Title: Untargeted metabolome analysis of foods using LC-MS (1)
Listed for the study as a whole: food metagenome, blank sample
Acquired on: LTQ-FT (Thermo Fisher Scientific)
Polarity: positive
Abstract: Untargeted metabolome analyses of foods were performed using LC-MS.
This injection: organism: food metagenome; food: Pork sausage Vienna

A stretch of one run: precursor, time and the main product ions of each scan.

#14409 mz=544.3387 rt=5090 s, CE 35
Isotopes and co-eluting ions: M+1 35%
526.4282;100,
184.0013;67,
527.4578;33

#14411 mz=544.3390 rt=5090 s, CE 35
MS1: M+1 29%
526.3945;100,
183.9749;67

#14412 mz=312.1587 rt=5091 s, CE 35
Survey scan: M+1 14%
229.0717;100,
228.0736;64,
227.1369;19,
111.9065;17,
201.0979;9,
112.9512;8

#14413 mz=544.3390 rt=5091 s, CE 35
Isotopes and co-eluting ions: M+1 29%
526.3983;100,
184.0228;76,
527.4114;72,
185.0252;7

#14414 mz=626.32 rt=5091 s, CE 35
313.2238;100,
314.1255;78,
312.1957;70,
315.1121;55,
608.2701;33,
226.9651;21,
542.4019;18,
607.2452;10,
590.3677;6,
566.1281;6,
470.2625;6,
228.1254;6,
585.5560;5

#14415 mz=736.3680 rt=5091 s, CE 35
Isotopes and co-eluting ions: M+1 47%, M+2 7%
719.3065;100,
534.2338;81,
428.5139;65,
311.7410;65,
447.2816;61,
691.6487;55,
309.3853;55,
419.3389;40,
676.2186;37,
634.1588;37,
218.9553;29,
465.4009;29,
431.3927;28,
426.4104;27,
214.8428;24,
721.4118;20,
570.0778;19,
523.2126;14

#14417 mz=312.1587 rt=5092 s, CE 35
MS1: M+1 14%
229.0610;100,
228.0100;48,
227.0102;19,
111.9536;14,
201.0411;10,
112.9394;8

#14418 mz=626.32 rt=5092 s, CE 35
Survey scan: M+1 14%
314.2628;100,
313.1959;89,
312.2352;69,
608.2318;46,
315.2347;36,
542.4571;30,
590.3442;15,
227.9000;7,
487.1566;7,
572.4901;6,
373.4384;6,
594.6561;5,
567.2237;5,
580.2753;5,
359.2993;4,
598.3816;4

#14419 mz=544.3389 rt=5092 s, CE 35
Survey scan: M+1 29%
526.4037;100,
183.9929;78,
527.3870;56,
185.0971;7

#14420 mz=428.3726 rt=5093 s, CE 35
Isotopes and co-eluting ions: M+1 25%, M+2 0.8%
370.3350;100,
268.0591;19,
369.4394;17,
371.2745;17,
267.0738;9

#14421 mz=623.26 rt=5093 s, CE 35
312.1478;100,
227.0038;9

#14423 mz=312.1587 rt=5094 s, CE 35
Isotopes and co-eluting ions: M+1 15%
229.0612;100,
228.0638;53,
227.0575;19,
112.0126;16,
112.9918;9,
201.0805;8,
187.1767;5

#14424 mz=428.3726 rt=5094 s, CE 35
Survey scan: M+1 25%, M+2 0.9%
370.3253;100,
371.3459;31,
369.4253;26,
268.1919;23,
267.1541;14,
269.2671;7

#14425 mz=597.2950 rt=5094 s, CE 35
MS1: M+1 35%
312.2902;100,
286.1959;74,
524.4461;30,
317.3747;16,
415.2112;15,
511.5231;13,
227.0861;12,
314.3300;11,
540.7587;11,
582.2289;11,
444.0680;10,
523.3044;10,
512.2689;9,
461.5403;9,
281.0978;9,
201.2384;7,
499.0246;7,
554.6808;6

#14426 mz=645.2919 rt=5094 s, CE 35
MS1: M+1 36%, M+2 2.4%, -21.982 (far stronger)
335.2069;100,
334.1282;58,
336.3190;46,
612.4899;4

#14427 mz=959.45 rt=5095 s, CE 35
648.5389;100,
916.2723;73,
647.2487;60,
842.9409;49,
686.5961;44,
802.9462;37,
533.4451;25,
930.0286;24,
617.2819;17,
855.2605;16,
852.3146;13,
914.0067;8,
757.2180;5

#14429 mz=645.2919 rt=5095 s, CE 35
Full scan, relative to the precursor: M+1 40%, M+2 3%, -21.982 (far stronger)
334.1728;100

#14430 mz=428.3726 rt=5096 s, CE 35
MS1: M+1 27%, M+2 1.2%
370.2914;100,
371.3063;19,
268.1220;18,
267.2507;11,
269.0985;4

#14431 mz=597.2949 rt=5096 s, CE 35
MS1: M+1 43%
286.2264;100,
312.0768;79,
582.2115;21,
201.1377;17,
578.6194;16,
512.3793;10,
588.0097;10,
322.1106;10,
470.3224;10,
552.5573;9,
441.2946;9,
514.4178;9,
565.8908;8,
331.7397;7,
564.5624;6,
171.0129;6,
364.2763;6,
399.2375;6

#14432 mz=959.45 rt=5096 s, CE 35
521.6309;100,
940.5688;33,
736.8674;19,
585.6774;14

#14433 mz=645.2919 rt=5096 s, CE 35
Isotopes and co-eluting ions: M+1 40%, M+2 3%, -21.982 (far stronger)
335.2040;100,
336.2482;96,
334.1365;85,
629.2567;4

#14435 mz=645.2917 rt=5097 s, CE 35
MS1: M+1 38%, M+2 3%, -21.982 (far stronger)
334.2617;100

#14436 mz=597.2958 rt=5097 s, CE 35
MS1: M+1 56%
312.1835;100,
286.2493;64,
512.2906;20,
227.1242;16,
201.0524;11,
582.6255;10,
579.3593;8,
241.1947;6,
445.5377;6,
523.3547;6,
440.8262;5,
323.9776;5,
578.1937;5

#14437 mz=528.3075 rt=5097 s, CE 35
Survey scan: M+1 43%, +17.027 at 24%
510.2615;100,
387.3763;56

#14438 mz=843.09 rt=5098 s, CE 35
236.2220;100,
673.4301;46,
487.2018;36,
797.2233;23,
621.4191;19

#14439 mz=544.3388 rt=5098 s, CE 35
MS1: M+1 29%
527.4213;100,
184.0750;59,
528.4339;56,
185.0429;16

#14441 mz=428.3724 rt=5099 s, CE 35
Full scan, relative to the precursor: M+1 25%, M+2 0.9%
369.2873;100,
267.1715;37,
249.2248;4

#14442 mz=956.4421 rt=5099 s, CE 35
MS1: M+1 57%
870.8624;100,
920.7393;45,
600.5880;45,
896.4747;41,
891.7036;26

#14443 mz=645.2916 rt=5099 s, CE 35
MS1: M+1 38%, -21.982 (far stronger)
334.2000;100

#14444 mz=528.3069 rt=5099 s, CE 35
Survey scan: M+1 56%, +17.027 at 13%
510.2524;100,
387.3902;53,
313.2695;9,
467.3770;7,
295.3317;6
